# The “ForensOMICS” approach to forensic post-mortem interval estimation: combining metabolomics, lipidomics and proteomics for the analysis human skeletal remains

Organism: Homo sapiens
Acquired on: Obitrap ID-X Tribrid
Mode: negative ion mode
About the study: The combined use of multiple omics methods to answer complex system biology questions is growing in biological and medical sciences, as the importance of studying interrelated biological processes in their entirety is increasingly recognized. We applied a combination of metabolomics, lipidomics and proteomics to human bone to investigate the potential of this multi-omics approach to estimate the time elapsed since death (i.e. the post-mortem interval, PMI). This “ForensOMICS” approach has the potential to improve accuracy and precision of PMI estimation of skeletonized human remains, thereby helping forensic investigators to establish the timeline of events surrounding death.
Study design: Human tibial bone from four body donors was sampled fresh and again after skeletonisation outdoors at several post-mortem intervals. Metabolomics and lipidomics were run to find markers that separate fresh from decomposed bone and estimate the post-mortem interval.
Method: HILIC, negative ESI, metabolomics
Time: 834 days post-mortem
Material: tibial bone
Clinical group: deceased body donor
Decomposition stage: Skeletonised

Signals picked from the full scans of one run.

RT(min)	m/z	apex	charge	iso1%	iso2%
9.88	762.559	4.0e4	-	-	-
9.88	963.634	3.3e4	-	-	-
9.88	932.609	3.2e4	-	-	-
9.89	842.615	1.1e5	1	74	-
9.89	864.612	9.0e4	-	-	-
9.89	650.607	9.0e4	1	48	-
9.89	858.595	6.5e4	1	66	-
9.89	767.649	6.3e4	1	51	-
9.89	708.605	5.2e4	-	-	-
9.89	792.545	2.7e4	-	-	-
9.90	756.462	9.1e4	1	52	-
9.90	696.612	8.7e4	1	42	-
9.90	700.522	8.3e4	1	39	103
9.90	802.580	8.2e4	-	-	-
9.90	679.580	6.7e4	1	31	-
9.90	796.558	6.2e4	-	-	-
9.90	832.668	5.2e4	-	-	-
9.90	1089.760	5.2e4	-	-	-
9.90	576.513	3.0e4	-	-	-
9.90	634.888	2.7e4	-	-	-
9.90	827.509	2.6e4	-	-	-
9.90	831.654	2.5e4	-	-	-
9.91	705.613	1.1e5	1	58	-
9.91	733.581	7.6e4	-	-	-
9.91	873.703	7.0e4	-	-	-
9.91	732.579	5.7e4	-	-	-
9.91	778.588	4.7e4	-	-	-
9.91	724.559	4.3e4	-	-	-
9.91	714.416	4.1e4	-	-	-
9.91	676.393	2.7e4	-	-	-
9.92	620.594	6.5e4	1	58	-
9.92	1012.749	2.6e4	-	-	-
9.92	799.504	2.4e4	-	-	-
9.92	896.581	2.4e4	-	-	-
9.93	747.640	4.2e4	-	-	-
9.93	444.890	2.8e4	-	-	-
9.93	532.864	2.6e4	-	-	-
9.93	637.322	2.4e4	-	-	-
9.94	761.524	2.4e4	-	-	-
9.95	874.706	4.8e4	-	-	-
9.95	477.342	2.8e4	-	-	-
9.95	727.542	2.6e4	-	-	-
9.96	643.550	5.7e4	-	-	-
9.96	463.894	2.6e4	-	-	-
9.97	1044.611	3.2e4	-	-	-
9.97	709.361	2.9e4	-	-	-
9.97	811.675	1.2e5	1	51	-
9.97	830.623	8.9e4	1	56	73
9.97	785.644	2.6e4	-	-	-
9.98	902.622	1.1e5	1	48	-
9.98	759.620	5.1e4	-	-	-
9.98	898.609	4.4e4	1	63	-
9.98	866.671	3.9e4	-	-	-
9.98	857.638	2.8e4	-	-	-
9.98	993.793	2.4e4	-	-	-
9.99	769.653	7.9e4	1	51	-
9.99	808.585	7.0e4	1	45	-
9.99	976.624	6.4e4	1	62	-
9.99	1038.594	5.5e4	-	-	-
9.99	970.608	5.4e4	1	47	-
9.99	556.875	2.9e4	-	-	-
10.00	362.939	1.1e5	-	-	-
10.00	751.500	3.2e4	-	-	-
10.00	1046.700	3.1e4	-	-	-
10.00	915.602	3.0e4	-	-	-
10.00	923.709	2.6e4	-	-	-
10.00	842.793	2.6e4	-	-	-
10.00	1089.791	2.4e4	-	-	-
10.01	920.597	7.2e4	-	-	-
10.01	718.636	3.9e4	-	-	-
10.01	559.306	2.9e4	-	-	-
10.01	583.882	2.9e4	-	-	-
10.01	726.621	2.6e4	-	-	-
10.02	723.623	7.8e4	1	40	-
10.04	896.653	2.4e4	-	-	-
10.05	731.596	2.7e4	-	-	-
10.05	774.624	2.6e4	1	50	-
10.05	768.669	5.9e4	1	46	-
10.05	758.641	3.9e4	-	-	-
10.05	963.634	3.1e4	-	-	-
10.07	488.322	2.7e4	-	-	-
10.07	1034.676	2.6e4	1	95	-
10.07	735.543	2.5e4	-	-	-
10.07	728.631	9.3e4	-	-	-
10.09	738.659	1.1e5	1	62	-
10.09	747.428	2.8e4	-	-	-
10.09	733.437	2.4e4	-	-	-
10.09	736.605	5.3e4	-	-	-
10.09	682.508	3.7e4	-	-	-
10.09	782.595	2.8e4	-	-	-
10.09	767.575	2.7e4	-	-	-
10.09	531.881	2.5e4	-	-	-
10.09	813.511	2.4e4	-	-	-
10.10	555.476	7.8e4	1	41	-
10.10	746.564	4.2e4	-	-	-
10.10	800.591	3.4e4	-	-	-
10.10	763.606	2.9e4	-	-	-
10.11	848.618	3.5e4	1	74	-
10.11	903.598	3.1e4	-	-	-
10.11	916.671	2.5e4	-	-	-
